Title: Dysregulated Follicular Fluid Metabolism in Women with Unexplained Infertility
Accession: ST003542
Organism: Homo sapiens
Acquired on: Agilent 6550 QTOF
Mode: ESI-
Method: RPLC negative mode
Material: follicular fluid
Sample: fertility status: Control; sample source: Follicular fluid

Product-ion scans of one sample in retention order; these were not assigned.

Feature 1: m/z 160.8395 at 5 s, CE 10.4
133.8304 -- 132
160.8382 -- 1000

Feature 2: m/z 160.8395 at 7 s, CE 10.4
102.9894 -- 149
103.0000 -- 154
116.9192 -- 151
147.8766 -- 77
160.8358 -- 1000

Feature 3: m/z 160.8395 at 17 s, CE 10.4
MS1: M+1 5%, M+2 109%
116.9227 -- 414
118.9161 -- 244
160.8412 -- 1000

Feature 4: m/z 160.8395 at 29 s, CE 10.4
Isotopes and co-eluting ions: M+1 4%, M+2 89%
118.0253 -- 269
148.0545 -- 255
160.8383 -- 1000

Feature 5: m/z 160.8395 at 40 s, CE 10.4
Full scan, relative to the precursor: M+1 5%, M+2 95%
103.9457 -- 26
114.8910 -- 44
119.0131 -- 106
127.8722 -- 120
129.8644 -- 47
143.8578 -- 110
160.8400 -- 1000

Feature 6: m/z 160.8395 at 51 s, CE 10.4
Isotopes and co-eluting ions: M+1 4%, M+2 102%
116.9147 -- 101
116.9951 -- 276
117.0245 -- 21
118.0248 -- 197
118.9003 -- 157
119.0094 -- 227
134.9088 -- 386
160.8396 -- 1000

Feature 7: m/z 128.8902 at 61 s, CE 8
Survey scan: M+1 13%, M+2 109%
128.8694 -- 229
128.8906 -- 1000
129.0996 -- 29
129.1510 -- 9

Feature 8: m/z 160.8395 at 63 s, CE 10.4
160.8497 -- 1000
161.2146 -- 218

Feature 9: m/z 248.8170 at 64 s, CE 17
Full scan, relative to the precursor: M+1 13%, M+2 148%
111.0056 -- 998
128.8900 -- 212
129.8841 -- 51
130.8812 -- 1000
132.8744 -- 471
132.8864 -- 665
133.8828 -- 148
134.8640 -- 261
144.8690 -- 413
146.8348 -- 265
146.8663 -- 175
158.9809 -- 70
178.9934 -- 230
190.9791 -- 174
191.0203 -- 63
210.9985 -- 231
213.0098 -- 45

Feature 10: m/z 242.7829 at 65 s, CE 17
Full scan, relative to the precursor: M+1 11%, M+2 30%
128.8746 -- 267
128.8910 -- 1000
129.8683 -- 268
130.8741 -- 141
163.0126 -- 217
165.8767 -- 98

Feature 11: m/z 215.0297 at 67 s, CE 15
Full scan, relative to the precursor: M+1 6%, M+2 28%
104.9604 -- 442
107.0504 -- 668
130.9538 -- 222
148.8606 -- 1000
149.0733 -- 272
166.9863 -- 161
187.0377 -- 557
194.9836 -- 530

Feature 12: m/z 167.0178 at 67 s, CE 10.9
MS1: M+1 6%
100.0173 -- 109
124.0146 -- 1000
124.0580 -- 11
125.0107 -- 121
138.8975 -- 145
